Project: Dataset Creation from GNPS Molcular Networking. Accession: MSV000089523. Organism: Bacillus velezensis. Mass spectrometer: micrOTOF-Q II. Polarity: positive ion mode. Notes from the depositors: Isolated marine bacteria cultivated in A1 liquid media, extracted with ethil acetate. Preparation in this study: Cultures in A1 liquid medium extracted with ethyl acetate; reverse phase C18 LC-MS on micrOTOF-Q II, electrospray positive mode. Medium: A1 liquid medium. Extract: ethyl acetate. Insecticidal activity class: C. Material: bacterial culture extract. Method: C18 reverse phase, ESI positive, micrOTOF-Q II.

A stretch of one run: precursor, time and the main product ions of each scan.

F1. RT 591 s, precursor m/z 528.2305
+++ (>50%): 130.062,286.151. ++ (10-50%): 287.156. + (<10%): 98.056,103.050,112.073,131.070,133.062,159.084,172.085,198.069,216.074,243.090,280.128,284.138,285.146,288.161,294.116,301.141,315.124,319.042,322.052,342.160,351.174,356.150,377.098,380.256,384.179,414.196,464.140,483.241,509.202,510.285,513.249,525.278,526.237.

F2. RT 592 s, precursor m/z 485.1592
+++ (>50%): 466.135,467.124. ++ (10-50%): 243.094,375.115,403.099,420.131,421.130,438.136,449.104,468.127,483.199. + (<10%): 91.050,103.054,108.037,118.069,123.040,130.064,143.066,145.073,172.083,244.078,256.054,285.125,341.185,347.119,351.311,358.103,374.104,377.117,422.102,423.128,439.146,448.109,450.136,450.267,469.135.

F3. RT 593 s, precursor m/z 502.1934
+++ (>50%): 150.071,299.105,300.132,332.170,337.124,340.186,415.193,419.092,486.261,500.238. ++ (10-50%): 98.058,116.991,124.045,125.015,137.046,218.087,243.093,261.110,266.041,279.123,284.116,308.110,342.105,344.130,346.098,349.210,365.156,372.118,379.273,418.101,432.199,466.139,470.203,483.275,484.172,499.269.

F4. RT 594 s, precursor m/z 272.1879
+++ (>50%): 141.060,254.096,270.119. ++ (10-50%): 91.050,94.047,97.007,98.055,100.073,106.054,107.089,109.084,114.087,115.075,119.079,123.071,124.060,125.077,126.107,127.079,128.047,130.079,132.094,139.130,142.065,143.106,145.118,153.066,161.055,182.149,193.084,216.072,250.148,257.985,259.073,270.234. + (<10%): 103.044.

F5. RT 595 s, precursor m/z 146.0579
+++ (>50%): 118.065. ++ (10-50%): 91.051,116.954,117.055,120.120. + (<10%): 102.893,117.976.

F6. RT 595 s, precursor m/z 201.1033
+++ (>50%): 102.091,107.055,115.053. ++ (10-50%): 93.051,95.078,96.075,103.052,113.034,114.970,118.063,125.070,131.051,143.138. + (<10%): 100.017,103.134.

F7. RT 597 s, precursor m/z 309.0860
+++ (>50%): 307.151. ++ (10-50%): 93.065,94.023,103.049,104.068,109.072,116.061,122.068,124.031,127.047,130.065,133.103,136.064,179.039,188.962,191.129,261.142,262.094,263.083,266.149,266.974,273.081,276.168,279.139,281.211,288.129,290.102,291.088,292.188,293.093,293.202,301.127. + (<10%): 92.052,119.068,145.075,265.052.

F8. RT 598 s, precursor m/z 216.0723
+++ (>50%): 115.052. ++ (10-50%): 91.049,92.042,103.051,106.039,120.041,126.038,127.048,130.075,132.052,143.077,144.038,160.070. + (<10%): 87.022,96.080,101.034,105.044,108.063,109.111,117.045,119.069,124.072,129.045,142.930,171.183,188.075.

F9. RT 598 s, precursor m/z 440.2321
+++ (>50%): 105.067,109.072,261.126,300.108,305.146,309.129,390.119,404.217,438.226. ++ (10-50%): 98.057,99.039,111.050,135.106,147.074,167.041,274.148,277.150,279.096,285.083,285.195,288.138,307.149,312.014,316.171,323.138,331.191,333.101,336.091,360.256,363.208,366.195,372.165,373.162,378.260,420.170,422.175.

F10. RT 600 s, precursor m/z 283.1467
+++ (>50%): 107.085,130.063,267.096,281.137. ++ (10-50%): 84.967,94.054,95.045,97.064,98.062,105.063,106.058,109.046,111.977,115.060,118.045,119.086,123.074,133.050,139.075,140.039,141.093,150.092,165.082,169.110,193.070,246.102,253.156,258.865,263.127,264.135,266.066,268.147,269.035,270.039,273.076,275.694.

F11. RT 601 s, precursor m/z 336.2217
+++ (>50%): 96.038. ++ (10-50%): 95.066,98.088,101.023,105.086,110.053,114.054,117.057,121.021,132.051,133.063,135.092,136.048,173.059,190.153,211.184,262.164,266.091,269.110,272.136,273.104,277.131,280.155,285.168,287.135,292.106,295.121,299.153,300.111,317.174,318.160,319.288,320.219,321.146,322.130,334.115.

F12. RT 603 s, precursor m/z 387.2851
+++ (>50%): 369.273,387.284. ++ (10-50%): 98.054,98.086,105.063,268.220,286.229,289.100,307.269,320.160,324.195,367.131,370.269. + (<10%): 91.052,109.062,130.058,132.077,265.100,281.126,284.126,291.101,298.110,299.127,300.142,301.131,306.136,323.276,325.286,326.280,327.166,328.258,351.261,353.234,365.147,369.103,385.062.
